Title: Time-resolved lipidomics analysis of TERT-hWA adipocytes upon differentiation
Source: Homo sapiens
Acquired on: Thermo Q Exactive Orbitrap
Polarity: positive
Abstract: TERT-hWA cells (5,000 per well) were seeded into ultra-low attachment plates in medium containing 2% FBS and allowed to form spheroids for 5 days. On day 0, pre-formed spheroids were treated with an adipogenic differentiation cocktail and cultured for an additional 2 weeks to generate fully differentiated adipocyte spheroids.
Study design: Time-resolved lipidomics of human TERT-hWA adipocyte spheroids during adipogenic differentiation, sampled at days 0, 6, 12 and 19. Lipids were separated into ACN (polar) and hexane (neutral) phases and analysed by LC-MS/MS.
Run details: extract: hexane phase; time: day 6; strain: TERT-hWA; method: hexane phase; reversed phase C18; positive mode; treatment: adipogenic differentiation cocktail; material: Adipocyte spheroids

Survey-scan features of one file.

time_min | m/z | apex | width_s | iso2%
3.27 | 352.322 | 3.6e4 | 19 | -
3.27 | 453.342 | 3.0e4 | 74 | -
3.27 | 554.786 | 2.3e4 | 93 | -
3.27 | 396.312 | 1.9e4 | 11 | -
3.27 | 266.139 | 1.8e4 | 19 | -
3.31 | 456.333 | 1.1e5 | 11 | -
3.31 | 422.348 | 9.3e4 | 13 | -
3.31 | 358.296 | 8.9e4 | 13 | -
3.31 | 313.238 | 6.2e4 | 11 | -
3.31 | 290.278 | 5.7e4 | 50 | -
3.31 | 504.859 | 5.1e4 | 82 | -
3.31 | 432.369 | 4.5e4 | 26 | -
3.31 | 702.537 | 4.3e4 | 93 | -
3.31 | 498.828 | 3.8e4 | 128 | -
3.31 | 298.237 | 3.4e4 | 19 | -
3.31 | 356.389 | 3.4e4 | 77 | -
3.31 | 659.514 | 3.0e4 | 96 | -
3.31 | 373.070 | 2.5e4 | 160 | -
3.31 | 432.279 | 2.3e4 | 21 | -
3.31 | 320.207 | 2.2e4 | 42 | -
3.31 | 446.827 | 2.0e4 | 53 | -
3.36 | 397.199 | 1.5e5 | 8 | -
3.36 | 253.180 | 1.4e5 | 27 | -
3.36 | 341.267 | 4.5e4 | 13 | -
3.36 | 409.293 | 3.2e4 | 16 | -
3.36 | 432.799 | 3.0e4 | 165 | -
3.36 | 307.263 | 2.8e4 | 13 | -
3.36 | 385.154 | 2.5e4 | 77 | -
3.40 | 311.256 | 1.4e5 | 64 | -
3.40 | 332.332 | 2.0e4 | 66 | -
3.40 | 746.563 | 1.9e4 | 34 | -
3.40 | 542.760 | 1.9e4 | 64 | -
3.40 | 380.318 | 1.8e4 | 29 | -
3.44 | 297.241 | 2.4e5 | 19 | -
3.44 | 418.317 | 1.5e5 | 13 | -
3.44 | 390.286 | 1.4e5 | 11 | -
3.44 | 356.316 | 5.1e4 | 32 | -
3.44 | 508.858 | 3.6e4 | 111 | -
3.44 | 427.246 | 2.8e4 | 82 | -
3.44 | 576.845 | 2.8e4 | 69 | -
3.44 | 384.208 | 2.1e4 | 77 | -
3.44 | 254.248 | 2.1e4 | 21 | -
3.44 | 364.176 | 2.0e4 | 61 | -
3.49 | 448.364 | 1.6e5 | 13 | -
3.49 | 412.306 | 9.3e4 | 11 | -
3.49 | 390.301 | 8.2e4 | 21 | -
3.49 | 450.322 | 8.2e4 | 176 | -
3.49 | 500.396 | 7.2e4 | 11 | -
3.49 | 536.167 | 3.8e4 | 133 | -
3.49 | 430.390 | 3.5e4 | 64 | -
3.49 | 291.196 | 3.4e4 | 13 | -
3.49 | 262.253 | 2.7e4 | 168 | -
3.49 | 285.335 | 2.5e4 | 72 | -
3.49 | 698.793 | 2.3e4 | 34 | -
3.53 | 378.322 | 1.1e5 | 13 | -
3.53 | 452.338 | 8.5e4 | 184 | -
3.53 | 429.262 | 7.4e4 | 93 | -
3.53 | 466.411 | 3.5e4 | 77 | -
3.53 | 552.789 | 3.4e4 | 109 | -
3.53 | 572.847 | 3.2e4 | 93 | -
3.53 | 378.336 | 2.7e4 | 58 | -
3.53 | 401.411 | 2.6e4 | 66 | -
3.53 | 269.175 | 2.5e4 | 45 | -
3.53 | 252.051 | 2.2e4 | 61 | -
3.53 | 640.835 | 2.2e4 | 29 | -
3.53 | 535.903 | 2.1e4 | 37 | -
3.53 | 365.816 | 1.9e4 | 32 | -
3.53 | 491.876 | 1.9e4 | 19 | -
3.58 | 446.349 | 6.2e4 | 16 | -
3.58 | 682.807 | 2.9e4 | 90 | -
3.58 | 428.839 | 2.9e4 | 117 | -
3.58 | 620.777 | 2.6e4 | 90 | -
3.58 | 496.827 | 2.2e4 | 50 | -
3.58 | 290.135 | 2.1e4 | 27 | -
3.58 | 323.191 | 2.0e4 | 27 | -
3.58 | 446.889 | 2.0e4 | 21 | -
3.58 | 371.102 | 1.9e4 | 45 | -
3.58 | 560.873 | 1.8e4 | 66 | -
3.62 | 348.826 | 7.5e4 | 490 | -
3.62 | 422.291 | 5.2e4 | 187 | -
3.62 | 486.798 | 2.8e4 | 114 | -
3.62 | 427.847 | 2.5e4 | 69 | -
3.62 | 324.275 | 1.8e4 | 21 | -
3.67 | 333.300 | 1.2e5 | 72 | -
3.67 | 456.231 | 1.1e5 | 107 | -
3.67 | 335.222 | 6.2e4 | 51 | -
3.67 | 541.451 | 4.5e4 | 53 | -
3.67 | 539.320 | 4.2e4 | 11 | -
3.67 | 346.296 | 4.0e4 | 66 | -
3.67 | 379.362 | 3.3e4 | 69 | -
3.67 | 296.207 | 3.1e4 | 133 | -
3.67 | 579.428 | 3.0e4 | 34 | -
3.67 | 505.863 | 2.6e4 | 82 | -
3.67 | 355.281 | 2.1e4 | 16 | -
3.71 | 375.196 | 1.4e5 | 11 | -
3.71 | 456.369 | 1.0e5 | 13 | -
3.71 | 380.280 | 8.5e4 | 29 | -
3.71 | 420.254 | 7.3e4 | 11 | -
3.71 | 411.173 | 6.8e4 | 45 | -
3.71 | 368.280 | 6.8e4 | 13 | -
3.71 | 402.825 | 5.4e4 | 138 | -
3.71 | 396.312 | 4.5e4 | 11 | -
3.71 | 377.327 | 4.3e4 | 235 | -
3.71 | 357.204 | 3.8e4 | 21 | -
3.71 | 402.301 | 3.6e4 | 11 | -
3.71 | 416.374 | 3.5e4 | 88 | -
3.71 | 683.368 | 3.2e4 | 74 | -
3.71 | 492.885 | 3.0e4 | 114 | -
3.71 | 469.362 | 2.9e4 | 19 | -
3.71 | 462.147 | 2.6e4 | 111 | -
3.71 | 317.886 | 2.3e4 | 53 | -
3.71 | 468.333 | 1.8e4 | 16 | -
3.75 | 328.358 | 1.5e5 | 176 | -
3.75 | 422.385 | 9.9e4 | 152 | -
3.75 | 334.295 | 5.4e4 | 32 | -
3.75 | 422.327 | 3.9e4 | 40 | -
3.75 | 362.327 | 3.2e4 | 21 | -
3.75 | 451.326 | 2.7e4 | 88 | -
3.75 | 274.165 | 2.6e4 | 64 | -
3.75 | 616.817 | 2.6e4 | 72 | -
3.75 | 261.222 | 2.6e4 | 80 | -
3.75 | 303.272 | 2.3e4 | 13 | -
3.80 | 476.317 | 1.2e5 | 11 | -
3.80 | 271.033 | 5.4e4 | 114 | -
3.80 | 276.879 | 3.3e4 | 149 | -
3.80 | 397.238 | 3.1e4 | 11 | -
3.80 | 630.806 | 2.9e4 | 88 | -
3.84 | 716.553 | 4.9e4 | 29 | -
3.84 | 566.815 | 2.6e4 | 98 | -
3.84 | 672.779 | 2.5e4 | 16 | -
3.84 | 324.237 | 2.1e4 | 61 | -
3.93 | 432.357 | 2.3e5 | 13 | -
3.93 | 294.866 | 9.8e4 | 163 | -
3.93 | 654.333 | 9.2e4 | 64 | -
3.93 | 682.364 | 8.4e4 | 96 | -
3.93 | 416.813 | 7.3e4 | 428 | -
3.93 | 372.882 | 7.3e4 | 294 | -
3.93 | 672.527 | 7.0e4 | 19 | -
3.93 | 440.870 | 6.5e4 | 347 | -
3.93 | 428.200 | 5.4e4 | 147 | -
3.93 | 299.259 | 4.6e4 | 48 | -
3.93 | 331.203 | 4.2e4 | 48 | -
3.93 | 314.233 | 3.5e4 | 21 | -
3.98 | 474.379 | 2.5e5 | 11 | -
3.98 | 474.343 | 2.1e5 | 8 | -
3.98 | 288.922 | 1.3e5 | 259 | -
3.98 | 304.895 | 1.1e5 | 323 | -
3.98 | 658.511 | 8.7e4 | 141 | -
3.98 | 615.488 | 6.7e4 | 29 | -
3.98 | 424.898 | 6.6e4 | 259 | -
3.98 | 328.285 | 6.1e4 | 38 | -
4.02 | 270.279 | 2.2e5 | 13 | -
4.02 | 409.234 | 2.0e5 | 16 | -
4.02 | 628.501 | 1.4e5 | 16 | -
4.02 | 412.343 | 8.5e4 | 16 | -
4.02 | 356.910 | 6.9e4 | 203 | -
4.02 | 432.284 | 6.3e4 | 16 | -
4.02 | 388.255 | 4.7e4 | 107 | -
4.02 | 482.856 | 3.7e4 | 205 | -
4.02 | 623.454 | 3.4e4 | 56 | -
4.02 | 330.264 | 2.9e4 | 46 | -
4.07 | 357.243 | 2.4e5 | 16 | -
4.07 | 378.358 | 2.0e5 | 147 | -
4.07 | 301.180 | 2.0e5 | 8 | -
4.07 | 292.864 | 5.9e4 | 546 | -
4.07 | 430.841 | 5.8e4 | 283 | -
4.07 | 370.129 | 4.7e4 | 113 | -
4.11 | 584.474 | 2.0e5 | 27 | -
4.11 | 491.877 | 4.1e4 | 72 | -
4.11 | 352.233 | 3.4e4 | 154 | -
4.11 | 271.116 | 3.0e4 | 30 | -
4.11 | 381.341 | 3.0e4 | 46 | -
4.11 | 474.772 | 2.8e4 | 43 | -
4.16 | 290.867 | 1.6e5 | 530 | -
4.16 | 311.295 | 3.6e4 | 94 | -
4.16 | 422.348 | 3.3e4 | 27 | -
4.16 | 423.290 | 3.2e4 | 19 | -
4.16 | 261.222 | 2.8e4 | 46 | -
4.16 | 542.760 | 2.2e4 | 16 | -
4.20 | 430.235 | 2.5e5 | 14 | -
4.20 | 468.348 | 1.0e5 | 16 | -
4.20 | 398.270 | 9.5e4 | 11 | -
4.20 | 356.353 | 5.9e4 | 158 | -
4.20 | 371.102 | 5.6e4 | 19 | -
4.20 | 349.238 | 3.5e4 | 27 | -
4.20 | 303.232 | 2.9e4 | 35 | -
4.20 | 354.337 | 2.4e4 | 16 | -
4.20 | 276.217 | 2.4e4 | 16 | -
4.25 | 405.183 | 1.7e5 | 14 | -
4.25 | 582.208 | 1.4e5 | 27 | 33
4.25 | 380.280 | 4.8e4 | 54 | -
4.25 | 408.781 | 4.1e4 | 54 | -
4.25 | 401.411 | 3.5e4 | 24 | -
4.25 | 406.785 | 3.3e4 | 70 | -
4.25 | 304.212 | 2.9e4 | 13 | -
4.25 | 392.796 | 2.8e4 | 29 | -
4.25 | 398.400 | 2.4e4 | 30 | -
4.25 | 452.358 | 1.9e4 | 19 | -
4.29 | 524.453 | 2.8e4 | 11 | -
4.29 | 350.218 | 2.3e4 | 27 | -
4.34 | 313.274 | 9.4e4 | 56 | -
4.34 | 601.441 | 4.3e4 | 51 | -
4.34 | 334.223 | 3.5e4 | 78 | -
4.38 | 330.301 | 1.6e5 | 16 | -
4.38 | 335.256 | 8.8e4 | 13 | -
4.38 | 535.401 | 6.4e4 | 94 | -
4.38 | 295.263 | 5.9e4 | 30 | -
4.38 | 579.427 | 5.7e4 | 46 | -
4.38 | 378.322 | 3.7e4 | 48 | -
4.38 | 508.189 | 3.2e4 | 59 | -
4.38 | 329.361 | 2.8e4 | 35 | -
4.38 | 362.217 | 2.7e4 | 38 | -
4.43 | 256.264 | 1.4e5 | 65 | -
4.43 | 557.415 | 6.2e4 | 70 | -
4.43 | 318.166 | 2.6e4 | 27 | -
4.47 | 288.233 | 1.7e5 | 8 | -
4.47 | 385.236 | 7.7e4 | 113 | -
4.47 | 486.359 | 6.4e4 | 19 | -
4.47 | 391.342 | 6.4e4 | 35 | -
4.47 | 645.467 | 2.0e4 | 16 | -
4.52 | 400.285 | 9.4e4 | 11 | -
4.52 | 282.279 | 8.0e4 | 16 | -
4.52 | 513.388 | 7.1e4 | 81 | -
4.52 | 308.295 | 5.7e4 | 16 | -
4.56 | 459.267 | 2.2e5 | 11 | -
4.56 | 307.857 | 4.9e4 | 543 | -
4.56 | 579.929 | 3.7e4 | 35 | -
4.56 | 557.916 | 3.3e4 | 54 | -
4.56 | 262.253 | 3.0e4 | 56 | -
4.56 | 476.769 | 2.8e4 | 51 | -
4.56 | 356.316 | 2.6e4 | 32 | -
4.56 | 302.233 | 2.6e4 | 65 | -
4.56 | 284.207 | 2.4e4 | 24 | -
4.60 | 470.364 | 2.2e5 | 8 | -
4.60 | 535.903 | 4.3e4 | 48 | -
4.60 | 409.314 | 4.3e4 | 73 | -
4.60 | 404.821 | 3.4e4 | 75 | -
4.60 | 314.306 | 3.3e4 | 65 | -
4.60 | 251.164 | 2.6e4 | 24 | -
4.60 | 431.918 | 2.5e4 | 32 | -
4.65 | 392.374 | 1.8e5 | 24 | -
4.65 | 358.854 | 1.3e5 | 522 | -
4.65 | 347.316 | 1.0e5 | 16 | -
4.65 | 394.295 | 4.4e4 | 70 | -
4.69 | 498.278 | 3.1e4 | 54 | -
4.69 | 258.207 | 3.0e4 | 43 | -
4.69 | 267.159 | 2.6e4 | 35 | -
4.74 | 384.348 | 1.7e5 | 105 | -
4.74 | 325.272 | 7.2e4 | 35 | -
4.74 | 469.362 | 6.2e4 | 46 | -
4.74 | 315.232 | 5.6e4 | 13 | -
4.74 | 386.327 | 3.7e4 | 35 | -
4.74 | 480.390 | 3.3e4 | 38 | -
4.74 | 272.945 | 2.9e4 | 56 | -
4.74 | 300.278 | 2.3e4 | 48 | -
4.78 | 303.290 | 2.5e5 | 27 | -
4.78 | 348.348 | 2.5e5 | 27 | -
4.78 | 393.290 | 2.3e5 | 46 | -
4.78 | 321.320 | 8.1e4 | 19 | -
4.78 | 513.890 | 5.6e4 | 70 | -
4.78 | 286.202 | 3.6e4 | 43 | -
4.78 | 703.509 | 3.5e4 | 54 | -
4.78 | 422.304 | 3.3e4 | 48 | -
4.78 | 583.880 | 2.5e4 | 27 | -
4.83 | 558.417 | 1.7e5 | 11 | -
4.83 | 408.311 | 1.6e5 | 91 | -
4.83 | 415.250 | 8.9e4 | 13 | -
4.83 | 397.298 | 8.8e4 | 11 | -
4.83 | 491.374 | 6.1e4 | 99 | -
4.83 | 317.886 | 4.1e4 | 78 | -
4.83 | 364.257 | 3.9e4 | 73 | -
4.83 | 344.316 | 3.3e4 | 51 | -
4.83 | 251.000 | 2.7e4 | 46 | -
4.83 | 332.332 | 2.4e4 | 40 | -
4.83 | 287.155 | 2.2e4 | 24 | -
4.87 | 371.259 | 1.5e5 | 8 | -
4.87 | 372.347 | 4.1e4 | 67 | -
4.87 | 353.287 | 3.1e4 | 22 | -
4.87 | 432.799 | 3.0e4 | 48 | -
4.87 | 330.264 | 2.6e4 | 27 | -
4.92 | 788.610 | 3.7e4 | 38 | -
4.92 | 318.228 | 3.2e4 | 100 | -
4.92 | 934.567 | 3.2e4 | 24 | -
4.96 | 363.253 | 1.5e5 | 91 | -
4.96 | 384.384 | 3.3e4 | 16 | -
4.96 | 375.845 | 2.7e4 | 27 | -
4.96 | 324.238 | 2.4e4 | 27 | -
5.01 | 300.896 | 2.0e5 | 506 | -
5.01 | 356.280 | 1.1e5 | 115 | -
5.01 | 460.364 | 8.2e4 | 14 | -
5.01 | 406.352 | 5.0e4 | 118 | -
5.01 | 466.411 | 3.9e4 | 75 | -
5.01 | 374.839 | 3.7e4 | 75 | -
5.01 | 744.584 | 3.5e4 | 48 | -
5.01 | 276.217 | 2.5e4 | 54 | -
5.05 | 519.372 | 1.3e5 | 8 | -
5.05 | 493.351 | 8.4e4 | 24 | -
5.05 | 431.385 | 8.4e4 | 13 | -
5.05 | 488.395 | 8.0e4 | 29 | -
5.05 | 516.427 | 6.2e4 | 22 | -
5.05 | 486.798 | 3.8e4 | 67 | -
5.05 | 300.254 | 3.5e4 | 62 | -
5.10 | 406.330 | 1.8e5 | 89 | -
5.10 | 429.406 | 1.5e5 | 91 | -
5.10 | 927.503 | 6.6e4 | 40 | -
5.10 | 465.299 | 5.7e4 | 16 | -
5.10 | 659.482 | 5.1e4 | 70 | -
5.10 | 911.528 | 4.0e4 | 35 | -
5.10 | 700.557 | 3.3e4 | 38 | -
5.10 | 373.070 | 3.1e4 | 75 | -
5.10 | 641.838 | 2.9e4 | 16 | -
5.10 | 462.147 | 2.9e4 | 19 | -
5.14 | 377.269 | 5.9e4 | 83 | -
5.14 | 593.945 | 5.1e4 | 64 | -
5.14 | 681.495 | 4.0e4 | 56 | -
5.14 | 450.380 | 4.0e4 | 78 | -
5.14 | 412.416 | 4.0e4 | 19 | -
5.14 | 656.532 | 3.7e4 | 22 | -
5.14 | 428.839 | 3.5e4 | 75 | -
5.19 | 451.282 | 2.4e5 | 8 | -
5.19 | 474.359 | 1.5e5 | 8 | -
5.19 | 355.227 | 9.3e4 | 11 | -
5.19 | 399.251 | 5.8e4 | 209 | -
5.19 | 444.324 | 5.8e4 | 70 | -
5.19 | 365.267 | 4.7e4 | 30 | -
5.19 | 399.267 | 4.1e4 | 70 | -
5.19 | 906.573 | 3.8e4 | 40 | -
5.19 | 343.285 | 3.7e4 | 19 | -
5.19 | 308.207 | 3.1e4 | 83 | -
5.19 | 434.326 | 2.9e4 | 16 | -
5.19 | 293.173 | 2.9e4 | 27 | -
5.23 | 339.288 | 1.0e5 | 29 | -
5.23 | 637.470 | 7.0e4 | 56 | -
5.23 | 612.505 | 4.7e4 | 24 | -
5.23 | 492.885 | 3.6e4 | 89 | -
5.23 | 359.859 | 3.6e4 | 70 | -
5.23 | 280.097 | 3.0e4 | 72 | -
5.27 | 656.227 | 9.7e4 | 21 | 45
5.27 | 549.356 | 9.5e4 | 11 | -
5.27 | 593.443 | 6.5e4 | 67 | -
5.27 | 357.300 | 4.9e4 | 64 | -
5.27 | 360.851 | 4.7e4 | 389 | -
5.27 | 702.537 | 3.4e4 | 78 | -
5.32 | 348.311 | 4.8e4 | 86 | -
5.37 | 615.456 | 7.4e4 | 48 | -
5.37 | 488.374 | 6.3e4 | 29 | -
5.37 | 568.479 | 3.7e4 | 16 | -
5.37 | 828.810 | 3.3e4 | 30 | -
5.37 | 458.473 | 2.8e4 | 27 | -
5.41 | 329.353 | 6.5e4 | 11 | -
5.41 | 654.494 | 4.8e4 | 16 | -
5.41 | 340.394 | 3.6e4 | 56 | -
5.45 | 413.304 | 1.8e5 | 11 | -
5.45 | 310.311 | 1.8e5 | 11 | -
5.45 | 328.321 | 9.8e4 | 94 | -
5.45 | 494.830 | 8.3e4 | 476 | -
5.45 | 524.452 | 6.3e4 | 32 | -
5.45 | 659.450 | 5.2e4 | 21 | -
5.45 | 527.404 | 4.9e4 | 51 | -
5.45 | 379.282 | 4.2e4 | 67 | -
5.45 | 251.128 | 3.2e4 | 83 | -
5.45 | 271.116 | 2.9e4 | 27 | -
5.45 | 291.872 | 2.7e4 | 19 | -
5.50 | 489.301 | 2.1e5 | 8 | -
5.50 | 630.806 | 6.3e4 | 516 | -
5.50 | 549.417 | 6.3e4 | 40 | -
5.50 | 571.430 | 6.0e4 | 56 | -
5.50 | 338.797 | 4.4e4 | 198 | -
5.50 | 464.395 | 3.8e4 | 40 | -
5.50 | 274.165 | 2.8e4 | 19 | -
5.54 | 257.190 | 4.7e4 | 195 | -
5.54 | 552.354 | 3.8e4 | 35 | -
5.54 | 316.249 | 3.0e4 | 91 | -
5.59 | 358.251 | 2.5e5 | 476 | -
5.59 | 391.264 | 1.5e5 | 35 | -
5.59 | 436.318 | 1.4e5 | 48 | -
5.59 | 871.562 | 9.6e4 | 19 | -
5.59 | 480.427 | 8.0e4 | 27 | -
5.59 | 819.518 | 7.7e4 | 16 | -
5.59 | 413.244 | 7.5e4 | 32 | -
5.59 | 533.381 | 6.3e4 | 16 | -
5.59 | 507.368 | 6.0e4 | 59 | -
5.59 | 362.327 | 5.6e4 | 94 | -
5.59 | 436.383 | 5.1e4 | 43 | -
5.59 | 528.426 | 5.0e4 | 14 | -
5.59 | 261.149 | 5.0e4 | 40 | -
5.59 | 449.338 | 3.9e4 | 11 | -
5.59 | 272.150 | 3.7e4 | 97 | -
5.59 | 309.204 | 3.7e4 | 97 | -
5.59 | 300.254 | 3.5e4 | 117 | -
5.59 | 262.253 | 2.7e4 | 40 | -
5.64 | 420.369 | 1.2e5 | 70 | -
5.64 | 473.321 | 7.6e4 | 46 | -
5.64 | 502.411 | 7.0e4 | 35 | -
5.64 | 481.256 | 6.8e4 | 29 | -
5.64 | 798.592 | 6.6e4 | 16 | -
5.64 | 620.776 | 3.7e4 | 113 | -
5.64 | 631.809 | 3.4e4 | 64 | -
5.64 | 326.269 | 2.8e4 | 22 | -
5.68 | 331.226 | 9.3e4 | 13 | -
